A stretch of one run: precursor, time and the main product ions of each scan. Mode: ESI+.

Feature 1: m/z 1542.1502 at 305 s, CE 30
86.096 11
125.000 5
184.073 100
758.570 12
784.586 13
1542.149 7

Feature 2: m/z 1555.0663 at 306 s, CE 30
86.097 20
146.982 23
184.073 100
185.077 14
304.210 13
625.517 16
626.523 17
788.533 32
789.543 35
807.565 13

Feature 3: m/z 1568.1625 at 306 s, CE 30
86.096 11
125.000 6
184.073 100
784.585 21
1568.161 6

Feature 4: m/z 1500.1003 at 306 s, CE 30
86.096 9
125.000 6
184.073 100
784.584 21

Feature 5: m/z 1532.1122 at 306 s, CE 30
86.096 9
125.000 5
184.073 100
339.289 3
625.518 11
766.574 13
784.585 4

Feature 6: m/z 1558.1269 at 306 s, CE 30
86.096 10
125.000 5
184.073 100
185.077 6
651.540 4
652.537 3
766.574 5
767.584 4
792.590 4
793.593 5

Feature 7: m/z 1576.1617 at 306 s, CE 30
86.096 10
125.000 5
184.073 100
784.585 11
792.590 8
1576.162 5

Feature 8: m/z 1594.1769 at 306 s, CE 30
86.097 12
125.000 6
184.073 100
784.584 8
810.605 9
1594.174 5

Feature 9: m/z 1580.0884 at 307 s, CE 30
81.070 8
86.096 16
91.054 8
95.086 8
184.073 100
185.077 8
304.197 9
339.290 20
625.518 35
626.522 32

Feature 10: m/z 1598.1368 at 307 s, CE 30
86.097 13
146.982 8
184.073 100
185.077 7
304.228 4
784.585 13
785.590 16
806.560 6

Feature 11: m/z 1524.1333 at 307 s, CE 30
86.096 12
125.000 5
184.073 100
304.219 6
758.572 9
766.574 5
1524.117 5

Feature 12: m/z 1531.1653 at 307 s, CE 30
86.097 10
95.085 6
124.999 5
184.073 100
185.077 8
575.504 23
576.508 19
747.568 5
784.579 6
785.583 6

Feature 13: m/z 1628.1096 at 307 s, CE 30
71.086 5
81.070 9
93.070 6
95.086 9
184.074 8
304.227 5
629.550 100

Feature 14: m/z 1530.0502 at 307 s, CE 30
86.096 12
95.085 6
125.000 5
184.073 100
304.201 6
575.504 59
746.571 16
784.585 13

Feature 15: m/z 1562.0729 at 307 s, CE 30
81.070 7
86.096 5
95.086 6
107.086 7
184.073 100
185.076 5
304.201 21
364.262 21
385.274 46
629.550 6

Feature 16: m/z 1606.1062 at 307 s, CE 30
79.054 4
86.096 10
95.086 5
184.074 100
304.219 18
629.553 4
651.534 52
771.489 4
792.585 18
1216.754 4

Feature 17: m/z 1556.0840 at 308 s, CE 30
81.070 11
86.096 7
93.070 6
95.086 11
109.101 3
184.073 50
304.216 9
601.520 100
629.547 7
742.537 3

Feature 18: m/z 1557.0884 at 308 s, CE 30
81.070 20
83.085 10
86.096 10
95.086 20
109.101 11
123.117 8
184.073 77
601.519 100
602.523 85
629.553 7

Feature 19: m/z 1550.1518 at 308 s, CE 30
86.096 10
125.000 5
184.073 100
766.577 6
784.583 9
1550.154 4

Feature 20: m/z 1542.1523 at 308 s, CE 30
86.097 9
125.000 6
184.073 100
185.077 7
304.229 3
784.581 6
785.584 5

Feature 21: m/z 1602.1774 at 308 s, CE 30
86.096 11
125.000 7
184.073 100
185.077 6
811.601 3

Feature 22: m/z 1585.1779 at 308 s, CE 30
86.096 11
125.000 7
184.073 100
185.077 6
792.588 9
793.595 11
1585.175 3

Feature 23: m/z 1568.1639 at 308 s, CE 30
86.096 9
125.000 6
184.073 100
784.584 21
1568.152 7

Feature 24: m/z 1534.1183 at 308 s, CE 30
86.096 11
125.000 5
184.073 100
304.218 4
601.515 3
651.535 4
792.590 16

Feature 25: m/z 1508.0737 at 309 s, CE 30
86.096 5
184.073 100
304.201 9
601.521 37
625.518 37
716.561 5
764.528 4
765.521 10
766.575 18
792.588 6

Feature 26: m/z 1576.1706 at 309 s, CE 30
86.096 11
125.000 6
184.073 100
185.077 5
784.586 4
785.590 4
792.592 3
793.596 4

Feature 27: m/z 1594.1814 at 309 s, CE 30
86.096 11
125.000 7
184.073 100
185.077 5
784.588 6
785.586 5
810.599 5
811.608 5

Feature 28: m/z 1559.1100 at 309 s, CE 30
86.097 10
125.000 5
184.073 100
185.077 6
304.208 7
601.514 6
602.523 13
603.522 9

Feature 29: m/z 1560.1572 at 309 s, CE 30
86.096 10
125.000 5
184.073 100
768.589 9
792.589 5

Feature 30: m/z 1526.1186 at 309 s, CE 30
86.096 9
125.000 5
184.073 100
742.569 4
784.584 13

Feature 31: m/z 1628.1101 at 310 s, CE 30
81.070 6
86.096 10
95.085 6
146.982 7
184.073 82
304.221 23
629.550 100
630.553 95
815.566 7
1083.425 6

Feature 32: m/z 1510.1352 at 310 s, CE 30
86.096 11
125.000 5
184.073 100
742.573 3
768.588 15

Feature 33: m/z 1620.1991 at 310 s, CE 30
86.096 13
125.000 6
184.073 100
304.216 4
810.598 20

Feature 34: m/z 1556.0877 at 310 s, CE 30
81.070 8
86.097 8
95.086 9
146.982 6
184.073 51
304.202 5
601.519 100
629.548 5
742.542 4
814.564 6

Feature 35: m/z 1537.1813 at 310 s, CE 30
86.096 10
125.000 6
184.073 100
185.077 8
768.590 11
769.593 10
1537.172 5

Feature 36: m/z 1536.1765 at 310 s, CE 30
86.096 11
125.000 6
184.073 100
768.590 16
1536.162 3

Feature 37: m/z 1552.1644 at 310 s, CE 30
86.096 10
125.000 5
184.073 100
742.575 3
768.589 9
784.584 4
810.602 6
1552.168 4

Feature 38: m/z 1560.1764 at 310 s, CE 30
86.096 12
125.000 6
184.073 100
185.077 6
768.590 5
769.593 5

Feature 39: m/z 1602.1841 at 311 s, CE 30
86.096 12
125.000 6
184.073 100
792.588 10
810.596 11

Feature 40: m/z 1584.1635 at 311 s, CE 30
86.096 14
125.000 4
184.073 100
304.210 8
792.580 10

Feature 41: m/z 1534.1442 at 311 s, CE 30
86.096 11
125.000 4
184.073 100
304.222 3
742.573 7
768.588 7
792.588 12
1534.130 4

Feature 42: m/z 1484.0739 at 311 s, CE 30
86.097 10
125.000 5
184.073 100
304.215 6
601.519 28
742.575 20

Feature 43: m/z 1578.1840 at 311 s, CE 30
86.096 12
125.000 6
184.073 100
185.077 12
304.208 4
625.516 4
768.593 4
769.593 7
770.588 4
811.599 4

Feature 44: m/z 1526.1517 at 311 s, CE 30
86.096 10
125.000 5
184.073 100
742.573 6
768.595 4
784.585 8
1526.154 4

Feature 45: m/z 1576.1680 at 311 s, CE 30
86.096 13
124.999 6
146.982 6
184.073 100
304.198 8
784.582 6
792.583 6

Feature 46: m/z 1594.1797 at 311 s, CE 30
86.096 12
184.073 100
304.192 5
784.580 10
810.595 11

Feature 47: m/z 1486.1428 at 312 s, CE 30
86.096 10
184.073 100
185.077 3
304.198 4
743.576 6
768.586 6

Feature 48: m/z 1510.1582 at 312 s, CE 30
86.096 10
125.000 5
184.073 100
742.576 6
768.590 13
1510.163 4

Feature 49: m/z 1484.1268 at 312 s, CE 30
86.096 12
125.000 5
184.073 100
304.198 4
601.519 8
742.574 20
1484.127 4

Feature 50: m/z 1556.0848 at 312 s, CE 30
86.096 18
125.000 5
146.981 4
184.074 100
185.078 10
304.185 5
304.222 10
601.518 27
731.487 4
790.568 12

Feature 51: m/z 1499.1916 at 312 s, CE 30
86.096 10
125.000 5
184.073 100
768.590 7

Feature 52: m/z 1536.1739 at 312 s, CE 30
86.096 9
125.000 5
184.073 100
768.590 12

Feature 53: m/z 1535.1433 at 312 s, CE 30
86.096 8
125.000 3
184.073 100
304.198 8
768.595 5
769.589 6

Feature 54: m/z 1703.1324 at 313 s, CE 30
79.054 3
81.070 4
93.070 4
95.085 11
109.101 4
304.202 8
629.550 100

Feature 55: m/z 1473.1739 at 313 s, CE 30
86.096 10
124.999 4
184.073 100
304.196 3
731.598 4
742.570 3

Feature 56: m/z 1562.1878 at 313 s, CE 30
86.096 10
125.000 6
184.073 100
768.589 8
794.604 8
1562.182 3

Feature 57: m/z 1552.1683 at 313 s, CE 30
86.096 10
125.000 5
184.073 100
768.589 9
784.584 6
1552.165 6

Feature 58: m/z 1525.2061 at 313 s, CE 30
86.096 11
125.000 6
184.073 100
731.606 4
794.606 11

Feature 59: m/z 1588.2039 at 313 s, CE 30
86.096 11
125.000 6
184.073 100
794.606 17
1588.194 4

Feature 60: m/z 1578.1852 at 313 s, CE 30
86.096 11
125.000 6
184.073 100
185.077 6
795.615 4

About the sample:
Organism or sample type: Homo sapiens
Acquired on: Thermo Q Exactive HF hybrid Orbitrap
Sample: mass range: highmz; time: 6 days; treatment: fatty acid supplementation; method: reversed phase C18, positive mode; genotype: HADHA knockout; material: iPSC-derived cardiomyocytes
Data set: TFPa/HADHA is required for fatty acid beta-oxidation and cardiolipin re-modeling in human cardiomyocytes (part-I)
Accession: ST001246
